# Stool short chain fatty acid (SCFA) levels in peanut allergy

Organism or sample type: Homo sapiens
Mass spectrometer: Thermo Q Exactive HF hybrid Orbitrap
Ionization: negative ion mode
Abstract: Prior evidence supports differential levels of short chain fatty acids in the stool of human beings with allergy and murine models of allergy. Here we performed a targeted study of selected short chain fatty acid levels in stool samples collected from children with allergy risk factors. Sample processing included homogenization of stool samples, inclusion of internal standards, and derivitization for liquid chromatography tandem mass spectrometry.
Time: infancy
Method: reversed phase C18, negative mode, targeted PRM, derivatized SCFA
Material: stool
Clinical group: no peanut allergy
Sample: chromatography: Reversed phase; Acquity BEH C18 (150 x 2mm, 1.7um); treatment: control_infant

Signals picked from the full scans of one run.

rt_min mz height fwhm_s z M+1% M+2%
5.20 171.019 5.8e3 3 - - -
5.20 439.984 6.8e3 2 - - -
5.20 319.984 5.3e3 20 - - -
5.21 261.063 1.1e4 3 - - -
5.21 387.944 9.7e3 5 - - -
5.21 287.913 6.6e3 34 - - -
5.21 459.973 6.3e3 3 - - -
5.21 242.887 5.7e3 2 - - -
5.21 196.943 4.9e3 5 - - -
5.21 420.273 1.2e4 2 - - -
5.21 343.894 6.5e3 16 - - -
5.21 283.929 6.1e3 18 - - -
5.21 341.906 5.4e3 5 - - -
5.21 198.885 5.1e3 5 - - -
5.21 186.001 4.7e3 8 - - -
5.21 240.903 4.3e3 2 - - -
5.22 285.927 5.3e3 19 - - -
5.22 162.982 4.9e3 2 - - -
5.22 259.014 4.9e3 11 - - -
5.22 354.897 4.7e3 3 - - -
5.22 418.846 4.5e3 3 - - -
5.22 437.849 6.1e3 17 - - -
5.22 393.850 5.0e3 10 - - -
5.22 163.039 4.4e3 15 - - -
5.23 298.941 5.1e3 2 - - -
5.23 272.035 5.3e3 2 - - -
5.24 189.921 5.7e3 16 - - -
5.24 180.923 8.5e3 2 - - -
5.24 402.899 4.6e3 15 - - -
5.24 176.883 4.1e3 4 - - -
5.24 205.839 2.1e4 15 - - -
5.24 187.934 6.0e3 18 - - -
5.25 157.872 1.0e4 2 - - -
5.25 427.859 7.0e3 30 - - -
5.25 159.869 5.4e3 7 - - -
5.25 318.875 4.8e3 14 - - -
5.25 285.853 4.2e3 1 - - -
5.25 350.076 1.2e4 5 - - -
5.25 218.970 4.7e3 14 - - -
5.25 196.894 4.7e3 14 - - -
5.25 198.079 4.6e3 3 - - -
5.26 332.932 6.9e3 17 - - -
5.26 492.806 4.8e3 8 - - -
5.26 290.899 4.6e3 7 - - -
5.26 367.907 4.4e3 16 - - -
5.26 200.129 4.0e3 3 - - -
5.26 358.820 3.9e3 2 - - -
5.26 239.129 5.3e3 14 - - -
5.27 428.092 2.7e4 5 - - -
5.27 164.046 7.9e3 9 - - -
5.27 375.844 6.8e3 15 - - -
5.27 181.917 4.8e3 14 - - -
5.27 387.115 4.4e3 4 - - -
5.27 194.937 4.0e3 3 - - -
5.27 352.074 3.9e3 3 - - -
5.27 167.836 1.0e4 14 - - -
5.27 169.833 9.9e3 14 - - -
5.27 303.932 4.1e3 3 - - -
5.28 314.100 1.1e4 6 - - -
5.28 191.930 6.3e3 27 - - -
5.28 324.882 5.3e3 16 - - -
5.28 377.095 4.6e3 2 - - -
5.28 154.932 4.5e3 6 - - -
5.28 303.168 4.0e3 2 - - -
5.28 216.909 3.9e3 3 - - -
5.28 387.875 5.6e3 22 - - -
5.28 392.847 5.5e3 15 - - -
5.28 180.812 4.4e3 10 - - -
5.28 161.045 4.2e3 10 - - -
5.28 323.909 4.1e3 4 - - -
5.29 451.173 1.9e4 3 - - -
5.29 206.057 1.6e4 6 - - -
5.29 157.872 9.5e3 9 - - -
5.29 295.882 5.5e3 16 - - -
5.29 275.994 5.1e3 18 - - -
5.29 298.941 5.1e3 2 - - -
5.29 187.873 4.9e3 14 - - -
5.29 316.875 4.5e3 5 - - -
5.29 316.849 3.9e3 2 - - -
5.29 180.930 6.8e3 8 - - -
5.29 377.844 6.1e3 13 - - -
5.29 244.888 4.5e3 8 - - -
5.29 226.900 4.5e3 6 - - -
5.29 255.822 4.4e3 7 - - -
5.29 247.885 4.0e3 3 - - -
5.30 350.061 1.1e4 4 - - -
5.30 351.901 6.4e3 15 - - -
5.30 362.097 6.0e3 3 - - -
5.30 377.867 5.8e3 17 - - -
5.30 190.904 5.5e3 12 - - -
5.30 171.019 5.6e3 6 - - -
5.30 464.879 4.2e3 11 - - -
5.30 248.891 4.0e3 2 - - -
5.30 162.982 3.9e3 4 - - -
5.31 235.862 1.2e4 3 - - -
5.31 357.106 5.7e3 3 - - -
5.31 330.087 5.1e3 2 - - -
5.31 408.103 1.9e4 3 - - -
5.31 204.966 4.4e3 4 - - -
5.32 353.857 4.3e3 4 - - -
5.32 373.906 4.1e3 10 - - -
5.32 235.990 1.2e4 17 - - -
5.32 411.855 5.2e3 15 - - -
5.32 163.897 4.7e3 13 - - -
5.32 365.849 3.9e3 3 - - -
5.33 362.167 7.9e3 3 - - -
5.33 329.937 4.0e3 7 - - -
5.33 389.892 4.6e3 15 - - -
5.33 174.001 5.8e3 15 - - -
5.33 341.906 5.7e3 9 - - -
5.34 456.250 5.2e3 2 - - -
5.34 219.923 5.0e3 4 - - -
5.34 433.837 4.1e3 8 - - -
5.34 218.934 4.0e3 10 - - -
5.34 283.856 4.0e3 13 - - -
5.34 227.038 8.6e3 10 - - -
5.34 224.913 5.0e3 14 - - -
5.35 166.943 7.3e3 24 - - -
5.35 159.886 4.4e3 9 - - -
5.35 154.946 4.3e3 5 - - -
5.35 288.953 3.9e3 2 - - -
5.35 312.084 9.8e3 3 - - -
5.35 261.892 5.2e3 12 - - -
5.35 265.058 4.9e3 2 - - -
5.35 410.813 4.9e3 10 - - -
5.35 215.926 4.5e3 10 - - -
5.35 311.852 4.2e3 10 - - -
5.36 186.001 4.8e3 4 - - -
5.36 328.895 4.5e3 11 - - -
5.36 198.113 3.9e3 6 - - -
5.36 416.156 5.9e3 3 - - -
5.36 324.943 4.9e3 9 - - -
5.36 210.950 4.2e3 16 - - -
5.36 331.109 5.4e3 3 - - -
5.36 218.963 5.2e3 10 - - -
5.36 214.107 4.7e3 8 - - -
5.37 319.888 5.0e3 12 - - -
5.37 189.030 4.5e3 6 - - -
5.37 303.938 4.1e3 2 - - -
5.37 174.914 7.8e3 4 - - -
5.37 179.034 5.2e3 14 - - -
5.37 304.090 5.0e3 2 - - -
5.38 440.890 5.8e3 16 - - -
5.38 352.076 4.7e3 3 - - -
5.38 238.083 1.4e4 4 - - -
5.38 411.894 7.1e3 24 - - -
5.38 274.960 5.0e3 12 - - -
5.38 332.100 4.8e3 2 - - -
5.38 336.101 4.5e3 3 - - -
5.38 156.987 4.5e3 9 - - -
5.38 211.908 4.3e3 3 - - -
5.39 283.087 4.6e3 2 - - -
5.39 226.900 4.8e3 4 - - -
5.39 213.887 4.3e3 6 - - -
5.40 401.132 7.4e3 6 - - -
5.40 328.090 5.0e3 3 - - -
5.40 194.946 5.0e3 15 - - -
5.41 180.930 5.8e3 1 - - -
5.41 316.887 4.6e3 14 - - -
5.41 240.871 4.1e3 5 - - -
5.42 363.870 6.3e3 17 - - -
5.42 258.038 4.1e3 3 - - -
5.42 222.899 6.5e3 22 - - -
5.42 254.906 5.0e3 6 - - -
5.42 323.909 4.7e3 1 - - -
5.42 244.888 4.5e3 3 - - -
5.42 300.919 4.4e3 2 - - -
5.43 196.946 1.7e4 30 - - -
5.43 166.926 8.3e3 24 - - -
5.43 180.923 6.9e3 12 - - -
5.43 223.092 4.6e3 5 - - -
5.43 334.881 4.1e3 6 - - -
5.43 294.110 8.4e3 3 - - -
5.43 326.100 6.4e3 2 - - -
5.43 303.932 4.4e3 4 - - -
5.43 408.103 4.1e3 1 - - -
5.43 159.964 3.9e3 3 - - -
5.44 257.909 5.3e3 7 - - -
5.44 366.178 6.5e3 3 - - -
5.44 492.806 4.3e3 5 - - -
5.45 436.877 5.9e3 19 - - -
5.45 278.930 5.3e3 4 - - -
5.45 485.141 4.9e3 3 - - -
5.45 226.901 4.9e3 3 - - -
5.46 365.889 6.8e3 6 - - -
5.46 320.886 5.4e3 15 - - -
5.46 194.988 5.3e3 10 - - -
5.46 171.019 4.7e3 4 - - -
5.46 249.919 4.3e3 2 - - -
5.47 157.871 9.9e3 6 - - -
5.47 154.932 4.1e3 7 - - -
5.48 412.163 2.3e4 3 1 21 -
5.48 201.906 7.1e3 38 - - -
5.48 207.012 2.7e4 3 - - -
5.48 358.962 2.2e4 3 - - -
5.48 210.088 8.0e3 3 - - -
5.48 180.930 7.1e3 8 - - -
5.48 468.897 6.0e3 13 - - -
5.48 438.874 5.3e3 8 - - -
5.49 323.993 1.4e4 3 - - -
5.49 366.995 1.3e4 3 - - -
5.49 426.949 1.2e4 3 - - -
5.49 309.045 1.2e4 3 - - -
5.49 288.937 8.8e3 47 - - -
5.49 398.975 7.9e3 4 - - -
5.49 315.964 6.7e3 4 - - -
5.49 164.035 6.3e3 22 - - -
5.49 179.998 5.5e3 2 - - -
5.49 390.032 5.2e3 2 - - -
5.49 454.950 4.3e3 3 - - -
5.49 342.003 2.0e4 3 - - -
5.49 330.987 1.8e4 4 - - -
5.49 485.120 1.4e4 3 - - -
5.49 418.973 1.2e4 3 - - -
5.49 332.001 1.2e4 2 - - -
5.49 393.980 1.1e4 2 - - -
5.49 332.986 1.0e4 3 - - -
5.49 308.029 9.1e3 4 - - -
5.49 333.993 8.7e3 3 - - -
5.49 166.926 8.3e3 2 - - -
5.49 174.997 7.8e3 9 - - -
5.49 267.887 7.7e3 19 - - -
5.49 428.030 7.3e3 3 - - -
5.49 236.912 6.7e3 11 - - -
5.49 154.898 6.7e3 16 - - -
5.49 311.935 6.0e3 19 - - -
5.49 296.890 5.9e3 20 - - -
5.49 298.942 5.2e3 10 - - -
5.49 254.906 5.0e3 3 - - -
5.49 155.931 4.9e3 5 - - -
5.49 161.045 3.9e3 5 - - -
5.50 325.993 2.4e4 3 - - -
5.50 331.995 2.0e4 4 - - -
5.50 464.978 1.8e4 3 - - -
5.50 404.967 1.5e4 4 - - -
5.50 325.962 1.4e4 3 - - -
5.50 328.032 1.2e4 3 - - -
5.50 364.996 1.1e4 3 - - -
5.50 461.020 1.0e4 3 - - -
5.50 438.054 8.5e3 3 - - -
5.50 412.005 8.4e3 3 - - -
5.50 369.999 8.1e3 2 - - -
5.50 406.048 8.0e3 3 - - -
5.50 434.982 8.0e3 2 - - -
5.50 314.100 7.9e3 3 - - -
5.50 378.006 7.0e3 2 - - -
5.50 180.923 6.9e3 4 - - -
5.50 386.043 6.4e3 1 - - -
5.50 287.913 5.8e3 15 - - -
5.50 244.948 5.6e3 22 - - -
5.50 406.964 5.6e3 2 - - -
5.50 394.938 5.5e3 2 - - -
5.50 350.014 1.5e4 3 - - -
5.50 344.027 1.3e4 3 - - -
5.50 327.989 1.0e4 3 - - -
5.50 378.106 9.2e3 3 - - -
5.50 422.014 8.5e3 4 - - -
5.50 293.052 8.5e3 3 - - -
5.50 180.084 8.4e3 4 - - -
5.50 290.899 6.8e3 17 - - -
5.50 316.887 6.4e3 4 - - -
5.50 360.959 6.3e3 3 - - -
5.50 215.092 6.2e3 20 - - -
5.50 323.909 5.5e3 3 - - -
5.50 213.022 5.1e3 3 - - -
5.50 223.799 4.3e3 2 - - -
5.51 324.954 2.1e4 5 - - -
5.51 202.918 7.0e3 76 - - -
5.51 166.014 8.8e3 44 - - -
5.51 175.968 8.0e3 7 - - -
5.51 289.068 6.0e3 1 - - -
5.51 389.891 5.3e3 4 - - -
5.51 174.001 4.7e3 4 - - -
5.51 360.105 1.9e4 3 - - -
5.51 164.046 5.1e3 4 - - -
5.51 173.118 4.9e3 2 - - -
5.52 157.871 1.1e4 2 - - -
5.52 172.929 6.8e3 12 - - -
5.52 193.926 5.7e3 3 - - -
5.52 186.887 5.6e3 12 - - -
5.52 194.988 5.4e3 2 - - -
5.52 440.890 5.4e3 13 - - -
5.52 154.932 5.2e3 5 - - -
5.52 316.875 4.9e3 6 - - -
5.52 376.904 4.5e3 7 - - -
5.52 308.916 1.4e4 18 - - -
5.52 235.862 1.2e4 6 - - -
5.52 179.998 1.1e4 5 - - -
5.52 160.915 7.0e3 27 - - -
5.52 218.970 5.5e3 3 - - -
5.52 393.850 5.1e3 10 - - -
5.52 354.896 4.7e3 4 - - -
5.52 367.907 4.7e3 4 - - -
5.53 210.950 6.1e3 1 - - -
5.53 343.894 5.1e3 3 - - -
5.53 249.031 5.0e3 5 - - -
5.53 218.963 4.5e3 2 - - -
5.53 173.081 2.4e4 17 - - -
5.53 162.982 4.6e3 14 - - -
5.53 240.903 4.3e3 2 - - -
5.54 468.897 7.3e3 4 - - -
5.54 182.896 5.5e3 10 - - -
5.54 318.875 4.3e3 1 - - -
5.54 348.859 4.0e3 2 - - -
5.54 157.871 1.0e4 2 - - -
5.54 340.886 6.6e3 5 - - -
5.54 295.105 4.6e3 3 - - -
5.54 321.912 3.9e3 2 - - -
5.55 243.037 2.7e4 7 - - -
5.55 278.930 2.6e4 6 - - -
5.55 207.836 1.3e4 11 - - -
5.55 392.952 8.5e3 7 - - -
5.55 279.938 8.0e3 6 - - -
5.55 255.922 5.0e3 21 - - -
5.55 324.943 4.3e3 3 - - -
5.55 157.086 4.0e3 2 - - -
5.55 305.918 6.9e3 11 - - -
5.55 280.927 6.6e3 6 - - -
5.55 332.932 5.3e3 6 - - -
5.55 341.906 4.3e3 3 - - -
5.56 154.898 5.4e3 4 - - -
5.56 172.936 4.9e3 5 - - -
5.56 157.871 1.1e4 6 - - -
5.56 209.833 4.7e3 4 - - -
5.56 224.803 4.6e3 2 - - -
5.56 334.881 4.6e3 5 - - -
5.56 186.001 4.3e3 12 - - -
5.56 166.907 4.2e3 3 - - -
5.56 285.927 4.0e3 3 - - -
5.57 205.839 1.6e4 7 - - -
5.57 181.038 1.4e4 8 - - -
5.57 277.940 9.8e3 8 - - -
5.57 324.882 3.9e3 2 - - -
5.57 395.194 1.6e4 4 - - -
5.57 166.926 1.2e4 3 - - -
5.57 218.015 1.1e4 7 - - -
5.57 239.087 6.1e3 5 - - -
5.57 324.964 6.0e3 6 - - -
5.57 283.954 4.5e3 4 - - -
5.57 237.908 4.4e3 7 - - -
5.57 180.812 4.3e3 1 - - -
5.57 174.997 7.8e3 10 - - -
5.57 180.923 7.4e3 6 - - -
5.57 310.068 6.0e3 2 - - -
5.57 257.909 5.7e3 9 - - -
5.57 207.984 5.3e3 10 - - -
5.58 375.844 5.8e3 10 - - -
5.58 295.882 5.8e3 7 - - -
5.58 267.887 5.1e3 5 - - -
5.58 355.894 5.0e3 9 - - -
5.58 244.888 4.9e3 2 - - -
5.58 168.923 4.6e3 3 - - -
5.58 298.940 4.5e3 3 - - -
5.58 207.918 4.5e3 3 - - -
5.58 171.102 4.2e3 10 - - -
5.58 322.054 7.0e3 4 - - -
5.58 236.912 6.8e3 9 - - -
5.58 237.897 6.8e3 22 - - -
5.58 192.890 5.7e3 10 - - -
5.58 196.943 4.6e3 5 - - -
5.58 318.875 4.5e3 1 - - -
5.58 199.097 4.4e3 4 - - -
5.58 276.922 4.2e3 5 - - -
5.59 164.928 1.1e4 3 - - -
5.59 497.156 5.3e3 2 - - -
5.59 300.068 4.5e3 6 - - -
5.59 432.962 5.9e3 4 - - -
5.60 352.076 2.3e4 4 - - -
5.60 378.009 2.3e4 5 - - -
5.60 366.043 8.6e3 4 - - -
5.60 421.976 7.2e3 3 - - -
5.60 230.900 6.4e3 30 - - -
5.60 189.921 5.6e3 11 - - -
5.60 226.900 4.7e3 6 - - -
5.60 286.970 4.6e3 7 - - -
5.60 315.059 2.5e4 4 - - -
5.60 456.025 2.4e4 4 - - -
5.60 372.012 2.3e4 4 - - -
5.60 372.022 1.8e4 4 - - -
5.60 486.955 1.5e4 4 - - -
5.60 290.037 1.0e4 4 - - -
5.60 235.992 9.9e3 2 - - -
5.60 336.015 9.9e3 3 - - -
5.60 359.990 8.4e3 4 - - -
5.60 380.006 7.5e3 4 - - -
5.60 399.993 7.4e3 5 - - -
5.60 406.001 6.6e3 4 - - -
5.60 249.031 6.1e3 7 - - -
5.60 385.939 5.7e3 6 - - -
5.60 280.919 5.7e3 23 - - -
5.60 358.982 5.7e3 5 - - -
5.61 288.039 2.4e4 4 - - -
5.61 410.020 2.2e4 4 - - -
5.61 206.057 1.5e4 6 - - -
5.61 450.008 1.4e4 4 - - -
5.61 405.028 1.0e4 3 - - -
5.61 445.996 1.0e4 5 - - -
5.61 391.981 1.0e4 4 - - -
5.61 492.973 9.7e3 3 - - -
5.61 321.047 8.1e3 4 - - -
